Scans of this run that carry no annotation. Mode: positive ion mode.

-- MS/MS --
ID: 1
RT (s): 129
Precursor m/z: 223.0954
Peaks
"161.098","8"  "197.056","7"  "223.093","100"

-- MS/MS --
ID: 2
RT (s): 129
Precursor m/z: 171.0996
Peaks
"129.093","12"  "130.979","11"  "153.093","12"  "155.109","8"  "171.098","100"

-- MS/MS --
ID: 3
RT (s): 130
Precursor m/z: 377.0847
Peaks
"127.043","12"  "136.078","11"  "149.058","38"  "163.041","18"  "183.062","11"  "188.111","13"
"195.087","24"  "209.120","11"  "229.039","9"  "229.104","11"  "233.074","13"  "233.108","12"
"243.017","9"  "249.022","9"  "250.942","12"  "265.180","14"  "280.042","11"  "308.157","12"
"316.110","13"  "323.167","12"  "331.121","15"  "335.158","10"  "341.149","13"  "343.133","10"
"375.128","12"  "375.166","14"  "375.205","12"  "377.085","100"

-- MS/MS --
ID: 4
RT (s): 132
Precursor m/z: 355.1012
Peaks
"145.020","8"  "163.000","10"  "163.039","100"  "163.084","4"  "164.044","7"  "171.067","6"
"173.160","8"  "176.100","7"  "198.152","9"  "200.020","7"  "201.041","7"  "215.038","7"
"221.114","13"  "226.112","8"  "233.069","7"  "264.969","6"  "265.024","3"  "277.081","7"
"280.237","9"  "291.094","6"  "301.122","7"  "314.040","11"  "337.188","2"  "339.213","5"
"341.241","10"  "353.141","12"  "353.180","8"  "355.098","20"

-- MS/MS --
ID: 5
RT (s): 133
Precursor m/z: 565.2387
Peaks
"166.052","3"  "167.075","5"  "208.046","4"  "229.097","4"  "231.059","3"  "231.104","3"
"239.028","4"  "243.121","3"  "251.065","5"  "251.125","100"  "252.074","3"  "252.128","11"
"253.108","4"  "255.036","4"  "263.112","3"  "304.167","3"  "319.936","3"  "323.152","5"
"325.184","3"  "333.138","3"  "337.095","7"  "353.146","3"  "365.138","29"  "366.152","4"
"385.174","9"  "453.923","3"  "563.101","5"  "563.177","3"

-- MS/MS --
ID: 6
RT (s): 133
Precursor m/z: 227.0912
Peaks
"95.055","8"  "105.032","8"  "107.069","9"  "109.106","7"  "111.076","8"  "125.029","7"
"135.047","7"  "135.090","10"  "149.065","25"  "151.069","7"  "156.079","7"  "163.038","6"
"167.068","23"  "185.068","7"  "189.133","9"  "195.043","9"  "199.104","7"  "207.054","6"
"207.136","10"  "208.097","8"  "209.072","23"  "211.095","10"  "227.088","100"

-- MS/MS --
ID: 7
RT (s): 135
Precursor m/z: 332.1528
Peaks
"105.033","10"  "106.020","7"  "108.051","5"  "111.064","7"  "118.042","5"  "121.031","6"
"137.059","18"  "149.000","5"  "149.059","100"  "150.023","4"  "164.106","4"  "166.979","3"
"167.031","5"  "167.066","19"  "173.018","5"  "174.060","8"  "185.091","4"  "188.070","8"
"205.096","7"  "211.063","4"  "227.082","5"  "243.099","4"  "261.164","4"  "271.115","6"
"282.017","4"  "303.080","5"  "303.112","3"  "315.106","8"

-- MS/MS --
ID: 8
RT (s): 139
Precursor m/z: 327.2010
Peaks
"89.060","30"  "97.028","13"  "133.087","31"  "135.132","9"  "167.119","8"  "176.105","12"
"177.096","11"  "177.119","17"  "178.120","10"  "181.056","13"  "196.135","11"  "199.056","14"
"209.080","12"  "211.149","13"  "213.194","13"  "221.137","17"  "233.117","10"  "239.119","14"
"242.155","11"  "247.082","12"  "283.178","10"  "285.054","10"  "289.093","8"  "290.192","11"
"325.129","22"  "325.167","13"  "325.203","41"  "327.206","100"

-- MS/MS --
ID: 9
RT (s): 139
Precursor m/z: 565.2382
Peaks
"105.021","4"  "167.072","7"  "170.057","4"  "175.113","3"  "206.079","4"  "211.115","5"
"233.085","4"  "247.092","3"  "249.098","4"  "250.973","3"  "251.128","100"  "252.122","9"
"253.101","4"  "253.141","7"  "262.118","3"  "272.981","4"  "275.055","4"  "281.090","4"
"303.153","4"  "314.116","4"  "323.084","3"  "337.108","25"  "365.143","13"  "366.159","3"
"383.162","4"  "385.134","6"  "403.227","4"  "563.214","4"

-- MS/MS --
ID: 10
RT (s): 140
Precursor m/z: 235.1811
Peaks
"86.096","11"  "87.095","1"  "233.091","1"  "235.181","100"

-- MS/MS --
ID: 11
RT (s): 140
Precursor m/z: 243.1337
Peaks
"84.045","48"  "86.092","53"  "90.931","25"  "105.034","29"  "132.086","51"  "137.061","29"
"145.015","24"  "149.006","32"  "149.132","22"  "153.087","18"  "155.074","22"  "171.101","15"
"179.105","31"  "183.073","25"  "183.117","24"  "196.173","15"  "197.132","100"  "198.107","26"
"199.253","13"  "201.168","9"  "207.086","20"  "207.149","21"  "225.078","15"  "225.105","32"
"225.143","27"

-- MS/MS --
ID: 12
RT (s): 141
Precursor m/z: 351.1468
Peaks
"123.039","14"  "161.072","13"  "167.074","26"  "179.072","13"  "181.069","13"  "195.088","26"
"196.087","15"  "207.082","22"  "212.054","21"  "223.028","15"  "224.081","12"  "227.100","22"
"237.075","24"  "237.106","12"  "239.107","68"  "269.114","16"  "271.130","13"  "283.101","100"
"284.103","18"  "303.132","35"  "315.073","14"  "315.122","96"  "316.124","14"  "333.131","82"
"333.176","13"  "334.126","13"  "349.142","24"  "349.189","73"

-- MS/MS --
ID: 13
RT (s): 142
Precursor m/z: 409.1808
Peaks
"97.069","9"  "105.024","10"  "132.099","7"  "133.063","9"  "160.108","12"  "163.040","14"
"165.020","9"  "165.075","7"  "195.045","9"  "205.105","8"  "225.106","13"  "228.102","8"
"233.083","9"  "234.078","7"  "237.118","9"  "247.086","8"  "261.112","7"  "278.142","9"
"301.075","8"  "306.085","7"  "338.214","8"  "339.152","8"  "347.076","7"  "377.120","9"
"392.171","8"  "407.131","10"  "407.182","23"  "409.183","100"

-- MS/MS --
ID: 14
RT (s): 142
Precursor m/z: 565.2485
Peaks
"167.073","10"  "177.107","5"  "181.062","4"  "217.090","5"  "225.110","6"  "233.056","6"
"239.156","7"  "247.094","6"  "250.112","6"  "251.128","100"  "252.122","7"  "253.130","4"
"278.096","4"  "299.108","5"  "303.093","8"  "307.130","6"  "317.192","5"  "325.167","5"
"337.101","33"  "338.100","6"  "338.135","4"  "339.287","5"  "365.145","7"  "381.128","4"
"385.168","21"  "387.079","5"  "424.996","5"  "531.301","5"

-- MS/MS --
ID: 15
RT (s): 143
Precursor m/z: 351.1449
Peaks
"166.077","12"  "167.053","13"  "167.087","18"  "171.124","16"  "172.107","15"  "172.140","15"
"173.120","13"  "173.140","23"  "193.090","16"  "209.040","14"  "209.089","17"  "217.085","14"
"225.097","13"  "227.113","21"  "231.004","16"  "239.108","25"  "253.073","16"  "255.052","12"
"261.040","13"  "283.091","32"  "315.116","62"  "328.139","16"  "331.127","13"  "336.182","12"
"345.087","12"  "349.159","37"  "349.189","100"  "351.141","31"

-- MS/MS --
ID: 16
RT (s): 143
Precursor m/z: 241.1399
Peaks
"95.025","46"  "99.065","17"  "109.060","73"  "113.053","66"  "123.079","100"  "125.150","17"
"136.082","46"  "138.056","49"  "140.061","42"  "143.110","44"  "147.095","36"  "154.973","56"
"167.100","10"  "177.074","65"  "179.000","34"  "187.105","57"  "195.108","71"  "197.050","44"
"199.100","82"  "201.175","25"  "205.133","39"  "207.135","31"  "213.123","52"  "223.102","51"
"223.177","47"  "228.990","47"  "239.040","41"

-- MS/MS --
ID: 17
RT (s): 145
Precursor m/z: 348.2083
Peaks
"113.060","15"  "115.022","16"  "122.089","14"  "135.053","25"  "149.039","22"  "150.078","20"
"154.089","18"  "154.132","15"  "163.037","18"  "172.133","100"  "173.132","15"  "174.125","13"
"180.070","16"  "190.148","14"  "207.107","14"  "208.075","23"  "208.107","16"  "209.023","20"
"233.070","13"  "250.108","12"  "286.081","13"  "289.100","12"  "301.190","12"  "315.105","13"
"316.054","13"  "321.141","15"  "330.212","13"  "346.266","14"

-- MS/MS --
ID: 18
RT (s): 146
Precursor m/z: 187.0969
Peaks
"81.066","16"  "95.085","16"  "123.077","13"  "127.063","19"  "127.082","15"  "141.073","21"
"141.100","14"  "143.110","7"  "144.137","18"  "151.047","17"  "154.054","16"  "155.040","27"
"156.118","14"  "163.075","5"  "163.112","16"  "169.080","31"  "170.073","15"  "170.116","13"
"171.104","19"  "187.099","100"

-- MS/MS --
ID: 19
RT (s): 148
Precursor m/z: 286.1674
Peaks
"95.047","19"  "107.088","29"  "121.092","19"  "122.107","20"  "125.093","27"  "145.071","22"
"163.063","24"  "167.063","78"  "172.060","100"  "173.063","37"  "176.099","18"  "178.063","33"
"179.068","19"  "179.106","16"  "181.119","26"  "208.118","42"  "211.094","16"  "213.114","24"
"214.103","17"  "215.016","33"  "225.090","17"  "229.228","20"  "231.128","29"  "240.170","19"
"251.031","12"  "266.256","19"  "284.111","15"  "284.152","61"

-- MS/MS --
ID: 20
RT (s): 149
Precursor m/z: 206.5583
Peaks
"95.086","74"  "105.031","61"  "105.070","54"  "121.104","37"  "149.026","64"  "149.092","100"
"161.118","61"  "161.981","55"  "186.039","57"  "189.098","25"  "189.131","23"  "189.211","20"
"191.010","31"  "197.013","61"

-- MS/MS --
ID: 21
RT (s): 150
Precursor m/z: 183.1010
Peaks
"107.086","12"  "113.959","10"  "123.079","6"  "141.954","8"  "159.913","9"  "159.970","16"
"165.029","9"  "167.102","11"  "175.012","7"  "181.010","4"  "183.098","100"

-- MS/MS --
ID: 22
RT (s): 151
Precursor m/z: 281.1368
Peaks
"86.098","4"  "87.084","5"  "97.068","4"  "101.047","5"  "109.088","5"  "139.043","8"
"149.065","5"  "153.166","5"  "163.049","5"  "165.091","3"  "177.087","5"  "183.098","7"
"201.009","5"  "201.128","5"  "202.164","3"  "205.045","5"  "213.174","4"  "216.068","3"
"222.115","6"  "245.117","5"  "247.137","4"  "247.242","3"  "263.102","5"  "265.143","11"
"265.254","6"  "271.068","4"  "279.151","4"  "281.138","100"

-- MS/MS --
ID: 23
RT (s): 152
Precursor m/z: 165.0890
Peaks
"91.052","5"  "105.028","11"  "106.036","2"  "107.062","4"  "125.063","12"  "128.964","1"
"137.082","5"  "143.950","4"  "147.060","6"  "163.015","3"  "165.088","100"

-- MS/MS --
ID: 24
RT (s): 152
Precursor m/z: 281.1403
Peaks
"86.084","3"  "95.063","4"  "107.086","6"  "115.074","3"  "139.041","4"  "149.054","3"
"151.034","3"  "157.116","3"  "157.999","4"  "165.058","3"  "166.097","3"  "167.114","3"
"181.080","3"  "181.150","3"  "189.088","3"  "209.155","3"  "234.164","4"  "236.145","4"
"243.152","5"  "247.247","5"  "251.209","5"  "255.060","4"  "263.143","4"  "263.229","3"
"265.143","15"  "265.272","3"  "279.101","6"  "281.137","100"

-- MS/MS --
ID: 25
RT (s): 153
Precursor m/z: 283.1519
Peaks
"85.098","3"  "105.031","3"  "115.076","3"  "129.094","4"  "139.104","3"  "159.078","3"
"170.088","3"  "177.089","3"  "178.166","3"  "181.160","2"  "183.103","5"  "193.084","4"
"195.179","4"  "196.140","3"  "211.170","3"  "216.166","2"  "217.118","3"  "223.087","4"
"247.224","3"  "247.252","4"  "264.199","4"  "265.144","8"  "265.178","2"  "265.226","4"
"266.143","5"  "267.102","3"  "281.146","12"  "283.151","100"

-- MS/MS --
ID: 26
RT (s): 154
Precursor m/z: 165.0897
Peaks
"105.029","100"  "109.069","73"  "120.071","42"  "124.086","31"  "147.031","41"  "162.008","35"

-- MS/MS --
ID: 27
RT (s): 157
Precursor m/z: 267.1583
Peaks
"105.030","16"  "149.102","11"  "151.067","14"  "171.074","12"  "175.853","15"  "179.096","22"
"190.102","22"  "190.949","10"  "204.068","11"  "215.098","16"  "219.077","17"  "219.105","12"
"221.157","32"  "223.028","11"  "227.130","12"  "231.069","13"  "231.123","34"  "233.115","26"
"243.034","19"  "245.034","8"  "249.115","100"  "249.139","39"  "249.200","16"  "250.123","22"
"257.030","11"  "265.121","15"  "265.145","13"  "265.266","17"

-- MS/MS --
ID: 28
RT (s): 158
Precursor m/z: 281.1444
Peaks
"85.104","45"  "109.055","45"  "111.084","37"  "113.058","37"  "130.015","43"  "139.054","72"
"141.100","45"  "143.102","45"  "157.088","82"  "175.097","39"  "195.032","73"  "195.084","42"
"195.181","50"  "202.116","40"  "203.080","57"  "209.075","40"  "213.186","35"  "240.054","37"
"247.122","47"  "249.062","100"  "250.077","49"  "261.128","35"  "263.113","46"  "264.172","37"
"265.143","95"  "271.755","50"  "279.143","52"  "279.173","65"

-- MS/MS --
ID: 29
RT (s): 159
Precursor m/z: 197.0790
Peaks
"105.033","5"  "109.064","1"  "123.078","1"  "126.969","1"  "127.080","1"  "150.093","1"
"151.097","1"  "155.056","1"  "155.072","1"  "159.939","1"  "162.989","2"  "165.029","1"
"166.093","1"  "173.014","1"  "179.113","1"  "181.084","1"  "185.014","1"  "185.111","1"
"187.067","1"  "195.067","1"  "197.078","100"

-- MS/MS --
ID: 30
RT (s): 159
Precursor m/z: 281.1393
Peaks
"93.061","8"  "99.036","9"  "105.028","7"  "111.118","19"  "112.125","8"  "125.094","10"
"167.061","8"  "181.050","7"  "183.115","11"  "191.171","8"  "195.131","8"  "196.037","7"
"225.002","8"  "225.105","8"  "234.067","9"  "247.248","7"  "251.043","7"  "251.986","11"
"254.073","6"  "263.075","9"  "263.168","9"  "263.241","9"  "265.105","8"  "265.128","10"
"265.178","10"  "279.120","10"  "279.172","8"  "281.137","100"

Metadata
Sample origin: Homo sapiens
Acquired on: maXis
Extract: 80% methanol
Clinical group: deceased
Material: skin swab
Treatment: decomposition of donor body outdoors
Method: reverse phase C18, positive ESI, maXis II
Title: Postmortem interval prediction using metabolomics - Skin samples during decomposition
